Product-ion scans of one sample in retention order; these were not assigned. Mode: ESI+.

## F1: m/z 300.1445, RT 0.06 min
m/z  I
126.9643  8
130.0244  9
153.0121  6
198.0225  10
239.9190  13
241.0599  14
241.8788  4
257.1067  5
258.2218  3
282.8292  49
300.1431  100

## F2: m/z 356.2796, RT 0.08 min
m/z  I
80.9924  5
98.0896  9
122.9690  100
139.1784  5
140.0967  69
154.1776  19
185.0119  5
199.0922  6
216.7661  4
297.2041  3
338.0461  5
339.1233  6

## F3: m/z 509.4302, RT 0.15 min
m/z  I
154.0964  37
356.2781  100
357.3282  8
478.4459  29
479.3391  4
490.9193  3
491.7804  3

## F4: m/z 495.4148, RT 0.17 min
m/z  I
123.0468  5
140.0247  88
141.0959  7
154.1166  23
342.1955  77
343.2951  7
356.3191  100
408.0059  5
434.8000  6
437.1345  5
439.1124  8
464.2830  29
465.3567  4
476.8167  9
478.0807  9

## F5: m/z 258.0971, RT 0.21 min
m/z  I
81.1168  6
125.1199  10
128.1513  27
157.9500  9
174.0388  27
183.1084  7
198.1239  5
199.1134  6
216.0049  8
226.2359  7
240.2310  100
241.2955  32

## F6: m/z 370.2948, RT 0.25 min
m/z  I
79.0637  4
81.0838  8
98.1015  11
121.0851  4
123.0278  100
154.0308  29
199.0270  30
217.1158  6
339.3718  4

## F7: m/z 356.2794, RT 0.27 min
m/z  I
81.0406  21
122.9927  74
140.0121  100
154.1033  45
172.1609  6
185.0976  10
199.0507  17
203.1367  3
217.1918  3
220.9587  5
270.8853  4
312.8937  3
338.9393  24

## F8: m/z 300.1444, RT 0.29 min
m/z  I
161.0172  17
198.8546  9
222.2189  8
241.1838  17
242.0299  10
259.2834  17
282.1546  100
283.1921  41
284.1353  7

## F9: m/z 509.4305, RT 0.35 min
m/z  I
123.0689  4
154.0588  35
356.2715  100
357.3673  3
478.4207  31

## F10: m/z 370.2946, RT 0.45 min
m/z  I
81.0390  10
98.1125  12
123.0016  100
154.1652  61
199.1505  30
217.1183  13
339.2686  10

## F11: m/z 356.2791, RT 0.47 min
m/z  I
80.9732  12
84.0792  4
123.0189  100
140.0969  98
148.0928  3
154.0784  31
184.9976  13
199.0904  10
281.9865  3
296.0590  5
298.9360  5
321.0981  4
325.1514  5
338.2888  11
339.1556  7

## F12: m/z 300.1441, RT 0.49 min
m/z  I
106.1195  19
137.1229  13
160.0960  11
186.1596  26
194.2235  18
199.8666  17
224.2101  19
224.8368  11
238.7936  15
240.1067  11
241.1738  29
242.1187  6
254.0667  3
256.8453  11
279.9081  9
282.0658  61
283.2458  100

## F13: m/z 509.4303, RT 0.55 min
m/z  I
154.0300  25
356.2048  100
478.3463  28

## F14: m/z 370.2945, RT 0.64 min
m/z  I
123.0445  100
154.1649  43
199.0905  25
217.1055  10
339.2676  10

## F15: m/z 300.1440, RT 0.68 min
m/z  I
106.1197  9
144.8385  18
187.0433  14
208.2627  5
215.0863  13
239.2141  8
258.0847  11
259.0514  12
270.1647  12
283.2236  100

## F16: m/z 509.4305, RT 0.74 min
m/z  I
123.0381  3
154.0326  28
356.1872  100
478.2733  27

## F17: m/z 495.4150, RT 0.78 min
m/z  I
123.0763  12
139.9648  100
154.0939  18
155.0923  4
184.0389  5
342.2100  84
343.3483  3
356.2603  89
357.2422  3
376.9745  4
410.9766  4
432.7707  5
436.9599  7
457.9716  5
459.4627  4
464.3844  38
465.2008  3
476.9409  9
478.0090  6

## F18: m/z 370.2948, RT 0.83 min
m/z  I
81.0737  7
95.0641  4
123.0500  100
154.1050  44
199.1119  24
217.1881  13
339.1330  10

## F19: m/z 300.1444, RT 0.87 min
m/z  I
105.9568  31
190.1682  16
216.2034  19
237.0800  9
241.1453  8
256.2791  21
257.1320  43
264.1747  12
265.2410  7
282.3363  65
283.2105  100
284.9030  9

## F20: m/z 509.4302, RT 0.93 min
m/z  I
123.0739  3
154.0253  27
356.1932  100
478.3129  30

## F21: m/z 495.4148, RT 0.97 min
m/z  I
123.0677  4
140.0268  100
140.9639  5
154.1449  21
342.3853  54
343.3724  4
356.2745  84
357.1351  11
434.8687  5
436.8175  7
439.3568  6
464.4837  22
477.1330  8
478.3224  6

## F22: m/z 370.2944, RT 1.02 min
m/z  I
81.1048  11
98.0416  12
123.0305  100
154.0343  42
199.1711  23
217.0657  12
339.0934  9

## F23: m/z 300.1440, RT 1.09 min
m/z  I
95.1179  10
106.0398  14
109.0721  7
111.0348  10
241.2498  46
256.1748  40
267.8692  16
272.1951  25
283.1849  100

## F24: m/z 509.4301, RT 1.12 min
m/z  I
154.0284  27
356.2003  100
357.1788  4
478.3744  28

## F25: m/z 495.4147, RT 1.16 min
m/z  I
140.0846  86
141.1140  13
154.1807  27
342.3267  79
343.2481  7
356.2908  100
357.3167  8
379.0993  4
407.3531  3
434.9392  4
436.1338  6
437.0265  5
438.0312  3
439.3375  4
451.3102  3
464.4792  30
477.0147  9
478.5388  7

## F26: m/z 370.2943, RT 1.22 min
m/z  I
81.0548  8
95.0617  4
97.9602  4
123.0072  100
154.0297  41
199.0458  27
217.0433  6
339.2654  9

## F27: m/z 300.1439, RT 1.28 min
m/z  I
92.0526  15
93.0214  20
172.1479  9
211.1123  13
229.2881  18
240.2239  77
241.1433  29
244.0758  63
258.0021  16
259.1468  26
263.9208  13
268.1580  17
272.2987  21
282.0359  62
283.0910  100

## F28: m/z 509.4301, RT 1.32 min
m/z  I
123.1319  3
154.0938  22
356.2789  72
357.2545  4
478.3646  20
509.4237  100

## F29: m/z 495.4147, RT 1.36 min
m/z  I
123.1275  5
140.1612  78
154.1305  16
342.2881  64
356.2918  100
357.3196  3
432.9918  4
434.9336  8
436.2932  6
436.9893  6
439.3594  5
464.3516  25
468.8209  3
477.0255  10
478.3161  7

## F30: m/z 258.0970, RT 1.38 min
m/z  I
137.1299  13
144.1529  40
186.1825  9
188.1724  22
212.1808  61
227.8106  9
240.1585  100
241.1891  72

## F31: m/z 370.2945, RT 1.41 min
m/z  I
81.0557  10
94.9916  3
98.0580  12
123.0148  100
154.0347  47
199.0682  26
217.1350  9
339.1938  5
370.2942  72

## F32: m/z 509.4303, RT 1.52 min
m/z  I
154.0894  30
356.2662  100
357.3365  6
478.3575  28

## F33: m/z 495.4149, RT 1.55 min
m/z  I
123.0909  5
140.0173  45
154.0395  10
339.1178  2
342.2098  44
343.1957  2
356.2692  55
378.9094  2
402.8840  2
434.9215  5
436.3642  3
437.1084  3
439.0872  3
457.0406  2
458.9500  4
464.3445  21
465.3475  3
477.0451  3
477.9982  2
495.4201  100

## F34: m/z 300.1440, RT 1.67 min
m/z  I
71.0912  3
120.0187  4
136.9763  8
195.0913  4
199.2098  7
199.8210  6
214.8464  8
216.1737  4
218.8430  10
222.0330  10
241.1048  37
242.0815  14
242.9214  19
244.9334  15
259.0413  4
264.0182  9
280.9290  4
282.0255  74
283.2054  100

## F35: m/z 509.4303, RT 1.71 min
m/z  I
154.0603  28
356.2060  100
357.2114  4
478.2852  26

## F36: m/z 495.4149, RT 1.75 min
m/z  I
140.0213  82
154.1067  30
342.1728  87
343.1204  7
356.2523  100
357.1343  4
358.9057  6
412.8693  6
433.2369  4
439.1272  7
459.1131  5
464.3151  41
465.3593  6
477.2136  7
478.1830  12
479.0700  6

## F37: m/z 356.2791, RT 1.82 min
m/z  I
81.0316  9
98.0581  8
123.0202  100
140.0608  66
147.9576  4
154.0979  21
167.0486  3
185.1392  16
202.9743  4
215.2267  3
220.9746  7
223.1981  4
312.1996  5
338.3719  14
338.9767  8
356.2817  46

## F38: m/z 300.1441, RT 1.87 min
m/z  I
161.1098  10
172.1965  9
199.0033  3
200.0730  12
230.1049  12
254.2091  5
258.2725  6
259.2278  8
263.1236  12
269.2701  4
281.2451  9
282.2068  36
283.2509  100

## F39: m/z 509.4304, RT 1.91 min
m/z  I
123.0452  4
154.0216  28
356.1835  100
478.2903  29

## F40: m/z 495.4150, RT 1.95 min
m/z  I
123.0689  6
140.0128  100
154.0289  23
251.1662  5
342.2566  68
343.1861  4
356.1762  87
379.0860  5
409.9576  5
424.2682  4
435.9997  8
437.7672  4
439.1336  5
458.9057  5
464.2838  30
465.4675  3
476.9142  14
477.6557  6
478.3840  6

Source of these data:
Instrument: LTQ Velos ETD
Method: LC-MS/MS lipidomics, positive mode
Run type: blank
Study: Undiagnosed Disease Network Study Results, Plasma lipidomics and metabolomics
